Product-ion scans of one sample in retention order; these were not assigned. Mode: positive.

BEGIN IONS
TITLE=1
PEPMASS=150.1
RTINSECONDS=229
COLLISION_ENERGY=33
117.0 1
121.9 5
123.0 12
130.0 3
131.0 18
132.0 23
133.0 5
147.9 1
150.0 100
END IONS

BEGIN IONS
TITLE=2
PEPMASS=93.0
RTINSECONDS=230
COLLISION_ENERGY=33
61.0 2
74.1 1
74.9 1
92.9 100
END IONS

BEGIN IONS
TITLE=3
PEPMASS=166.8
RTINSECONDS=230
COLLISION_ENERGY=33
83.9 10
106.9 3
120.0 30
121.1 11
131.0 2
133.9 5
134.8 100
137.9 7
139.0 8
148.0 11
149.0 35
150.0 45
152.8 10
167.0 3
END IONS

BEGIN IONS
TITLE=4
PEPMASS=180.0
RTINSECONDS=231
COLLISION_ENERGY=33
132.1 3
133.0 7
134.0 3
161.0 3
163.0 100
END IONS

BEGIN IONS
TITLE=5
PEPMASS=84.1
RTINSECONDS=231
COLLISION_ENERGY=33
83.9 100
END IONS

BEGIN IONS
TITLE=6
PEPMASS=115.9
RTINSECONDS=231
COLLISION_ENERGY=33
70.0 4
83.8 100
96.9 5
97.9 3
115.9 84
END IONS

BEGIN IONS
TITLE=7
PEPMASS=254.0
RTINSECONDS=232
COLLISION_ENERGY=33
148.9 4
237.1 100
END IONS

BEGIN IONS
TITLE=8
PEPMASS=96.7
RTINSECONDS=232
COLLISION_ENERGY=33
55.0 1
69.1 1
96.8 100
END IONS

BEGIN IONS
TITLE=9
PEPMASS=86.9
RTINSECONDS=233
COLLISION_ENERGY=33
85.9 100
86.9 90
END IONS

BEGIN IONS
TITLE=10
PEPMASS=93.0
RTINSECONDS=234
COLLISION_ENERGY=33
91.9 50
93.0 100
END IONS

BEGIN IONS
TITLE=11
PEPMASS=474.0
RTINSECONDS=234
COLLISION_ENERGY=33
231.2 23
279.3 38
280.2 39
281.2 40
292.3 17
293.2 17
297.2 23
311.3 37
328.2 32
383.7 22
393.4 57
412.3 58
413.4 29
414.2 16
426.6 20
427.4 22
429.5 16
454.4 43
455.5 47
456.4 35
457.4 100
458.4 23
END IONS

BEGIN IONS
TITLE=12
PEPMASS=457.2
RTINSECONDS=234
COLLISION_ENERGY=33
133.0 6
191.1 44
209.2 34
403.1 6
411.4 2
421.1 28
439.1 100
END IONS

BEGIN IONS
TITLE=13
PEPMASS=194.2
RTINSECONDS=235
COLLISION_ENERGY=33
164.9 3
166.0 100
167.1 15
END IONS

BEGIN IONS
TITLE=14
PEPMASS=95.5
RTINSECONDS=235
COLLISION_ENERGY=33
94.9 69
96.0 100
END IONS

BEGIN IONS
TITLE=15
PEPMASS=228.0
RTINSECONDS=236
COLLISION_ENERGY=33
211.0 100
END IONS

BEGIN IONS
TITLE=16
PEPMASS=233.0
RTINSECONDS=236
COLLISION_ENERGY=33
84.0 5
110.8 5
147.9 6
149.2 5
159.0 4
168.8 8
171.0 5
174.1 7
184.6 7
185.9 8
187.1 21
188.3 7
196.9 16
198.0 16
199.9 28
201.1 18
205.2 11
213.5 6
214.5 72
215.2 100
216.1 25
218.8 9
END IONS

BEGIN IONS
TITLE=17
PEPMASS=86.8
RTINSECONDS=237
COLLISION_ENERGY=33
85.9 100
87.0 75
END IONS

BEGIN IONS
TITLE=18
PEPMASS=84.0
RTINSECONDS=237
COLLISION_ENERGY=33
55.0 1
56.0 1
83.9 100
END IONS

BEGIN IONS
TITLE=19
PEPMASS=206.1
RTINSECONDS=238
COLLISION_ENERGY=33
187.1 5
188.9 100
END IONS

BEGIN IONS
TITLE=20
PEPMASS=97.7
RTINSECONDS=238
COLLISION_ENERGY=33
54.9 1
69.0 1
98.0 100
END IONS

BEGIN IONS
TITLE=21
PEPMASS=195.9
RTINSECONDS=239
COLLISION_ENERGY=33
149.1 4
150.0 100
163.2 11
163.9 39
END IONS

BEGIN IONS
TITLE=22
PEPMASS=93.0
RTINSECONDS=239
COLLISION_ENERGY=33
74.0 1
92.9 100
END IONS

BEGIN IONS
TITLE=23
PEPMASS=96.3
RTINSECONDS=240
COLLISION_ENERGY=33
94.9 52
95.8 100
END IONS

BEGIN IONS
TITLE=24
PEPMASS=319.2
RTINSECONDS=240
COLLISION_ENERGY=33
201.4 12
247.2 17
256.2 17
257.2 11
259.3 10
263.2 15
271.3 15
272.2 16
273.1 9
274.2 13
276.0 13
282.2 10
283.2 17
287.1 29
288.3 35
289.3 9
290.3 18
298.3 9
299.3 19
300.3 100
301.4 71
302.3 36
END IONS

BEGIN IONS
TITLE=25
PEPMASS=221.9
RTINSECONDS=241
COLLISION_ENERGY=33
90.9 14
105.9 11
147.2 9
151.1 10
163.0 21
175.1 22
176.2 17
176.9 17
178.1 26
179.2 12
184.9 24
188.9 42
190.0 37
193.1 32
194.0 14
195.0 9
202.3 11
203.1 100
204.2 74
205.2 30
206.2 15
206.9 10
END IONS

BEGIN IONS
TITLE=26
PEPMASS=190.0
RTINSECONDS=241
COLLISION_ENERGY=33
155.1 5
172.8 100
END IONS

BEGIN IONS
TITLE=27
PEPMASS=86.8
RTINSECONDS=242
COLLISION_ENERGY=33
68.9 1
86.9 100
END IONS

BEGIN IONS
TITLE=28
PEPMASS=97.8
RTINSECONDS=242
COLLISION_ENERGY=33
55.0 1
68.8 2
94.9 1
97.9 100
END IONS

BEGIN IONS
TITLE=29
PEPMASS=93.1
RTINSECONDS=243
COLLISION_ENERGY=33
60.0 1
61.0 1
92.8 100
END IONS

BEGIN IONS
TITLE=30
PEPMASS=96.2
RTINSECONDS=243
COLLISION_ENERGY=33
95.0 56
95.8 100
END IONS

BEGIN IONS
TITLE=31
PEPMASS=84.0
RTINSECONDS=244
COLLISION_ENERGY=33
54.9 1
83.8 100
END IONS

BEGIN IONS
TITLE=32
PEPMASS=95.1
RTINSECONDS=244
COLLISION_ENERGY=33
93.9 100
95.0 61
END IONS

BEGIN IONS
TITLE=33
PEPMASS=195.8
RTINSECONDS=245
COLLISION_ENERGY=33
134.0 4
135.1 2
150.1 2
163.1 58
163.9 100
177.1 3
178.1 5
179.0 2
181.7 5
END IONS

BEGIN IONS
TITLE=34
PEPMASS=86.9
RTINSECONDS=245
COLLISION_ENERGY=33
85.8 100
86.9 96
END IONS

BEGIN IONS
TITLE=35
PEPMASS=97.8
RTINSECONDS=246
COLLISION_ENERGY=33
69.0 1
94.9 1
97.9 100
END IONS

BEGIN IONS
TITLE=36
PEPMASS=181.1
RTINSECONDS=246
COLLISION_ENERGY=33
125.0 2
133.0 23
133.9 33
135.0 8
149.0 3
163.0 100
END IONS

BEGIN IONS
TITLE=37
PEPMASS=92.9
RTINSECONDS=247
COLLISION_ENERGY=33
61.9 1
90.9 1
92.9 100
END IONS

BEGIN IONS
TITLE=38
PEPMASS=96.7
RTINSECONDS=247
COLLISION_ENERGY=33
95.9 100
96.9 83
END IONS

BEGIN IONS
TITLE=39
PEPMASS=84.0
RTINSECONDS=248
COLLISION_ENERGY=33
82.9 3
83.9 100
END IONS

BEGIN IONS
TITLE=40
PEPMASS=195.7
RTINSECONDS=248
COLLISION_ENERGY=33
134.0 6
135.1 3
163.0 45
163.9 100
167.1 2
177.1 4
178.0 4
181.7 4
END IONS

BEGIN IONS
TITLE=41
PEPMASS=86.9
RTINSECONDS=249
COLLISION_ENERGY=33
69.0 1
86.9 100
END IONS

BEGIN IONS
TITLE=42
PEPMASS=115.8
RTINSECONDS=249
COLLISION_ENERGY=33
69.9 3
83.8 100
96.9 4
97.9 3
115.9 80
END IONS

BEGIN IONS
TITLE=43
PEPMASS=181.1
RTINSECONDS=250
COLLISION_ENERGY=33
132.0 5
133.0 62
134.0 100
134.9 21
149.0 6
160.9 2
161.9 5
163.0 32
164.0 3
END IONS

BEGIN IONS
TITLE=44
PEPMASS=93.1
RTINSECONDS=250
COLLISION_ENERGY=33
60.6 3
75.0 1
90.7 1
92.8 100
END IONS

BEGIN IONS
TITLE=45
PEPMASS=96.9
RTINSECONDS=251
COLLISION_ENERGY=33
95.9 100
96.9 88
END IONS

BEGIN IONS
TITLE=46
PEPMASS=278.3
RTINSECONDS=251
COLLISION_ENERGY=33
91.0 14
104.9 15
116.9 16
155.0 11
191.0 11
233.1 100
234.1 18
END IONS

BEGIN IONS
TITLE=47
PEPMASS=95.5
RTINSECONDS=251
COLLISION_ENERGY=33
94.9 71
95.8 100
END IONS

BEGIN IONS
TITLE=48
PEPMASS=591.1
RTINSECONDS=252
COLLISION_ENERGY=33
233.2 3
278.3 100
END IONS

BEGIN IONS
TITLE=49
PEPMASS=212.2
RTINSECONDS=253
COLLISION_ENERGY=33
195.1 100
END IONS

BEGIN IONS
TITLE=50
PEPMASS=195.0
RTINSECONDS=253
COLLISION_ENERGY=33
134.0 100
135.0 23
END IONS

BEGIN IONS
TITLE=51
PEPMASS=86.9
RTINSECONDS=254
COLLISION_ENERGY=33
85.9 100
86.9 88
END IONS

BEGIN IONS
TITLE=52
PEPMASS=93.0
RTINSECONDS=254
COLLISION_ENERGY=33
60.0 2
60.9 2
75.1 1
93.0 100
END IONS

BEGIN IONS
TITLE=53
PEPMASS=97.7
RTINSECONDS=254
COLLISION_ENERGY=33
55.0 1
68.9 1
97.8 100
END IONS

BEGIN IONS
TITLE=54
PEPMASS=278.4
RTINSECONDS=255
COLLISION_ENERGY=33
90.9 10
104.9 12
117.1 15
148.9 100
155.0 11
191.0 10
204.3 15
205.0 95
223.1 8
233.1 84
234.3 14
END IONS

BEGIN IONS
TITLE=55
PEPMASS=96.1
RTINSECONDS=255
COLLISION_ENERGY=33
94.8 50
95.9 100
END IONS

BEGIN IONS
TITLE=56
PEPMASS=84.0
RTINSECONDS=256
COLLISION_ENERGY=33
83.8 100
END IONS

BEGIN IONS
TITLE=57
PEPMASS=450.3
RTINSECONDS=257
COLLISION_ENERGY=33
433.3 100
END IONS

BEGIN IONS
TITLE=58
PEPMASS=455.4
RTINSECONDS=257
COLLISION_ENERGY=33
239.2 12
257.4 9
284.3 3
293.5 6
311.2 24
327.3 100
328.3 25
365.0 5
367.2 13
368.2 12
378.1 5
385.4 14
386.5 6
408.4 4
409.2 8
410.3 4
411.4 73
412.4 15
423.1 5
437.4 18
438.6 8
446.3 11
END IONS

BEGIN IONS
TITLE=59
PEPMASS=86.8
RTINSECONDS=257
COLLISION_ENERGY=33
68.9 1
86.9 100
END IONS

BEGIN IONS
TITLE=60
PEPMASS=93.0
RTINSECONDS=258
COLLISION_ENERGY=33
60.8 3
92.9 100
END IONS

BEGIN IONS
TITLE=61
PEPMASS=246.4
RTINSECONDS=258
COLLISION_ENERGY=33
88.0 15
102.0 13
106.0 16
202.2 6
228.3 100
229.2 16
END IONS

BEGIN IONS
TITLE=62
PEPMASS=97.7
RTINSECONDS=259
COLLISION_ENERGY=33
54.8 1
69.0 3
97.9 100
END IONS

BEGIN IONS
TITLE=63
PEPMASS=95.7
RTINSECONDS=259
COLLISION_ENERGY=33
95.0 45
95.9 100
END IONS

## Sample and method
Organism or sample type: Nicotiana tabacum
This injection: material: leaf; strain: White Burley; method: LC-MS positive ion mode, Thermo LTQ
Dataset: M-CMV infected Nicotiana tabacum
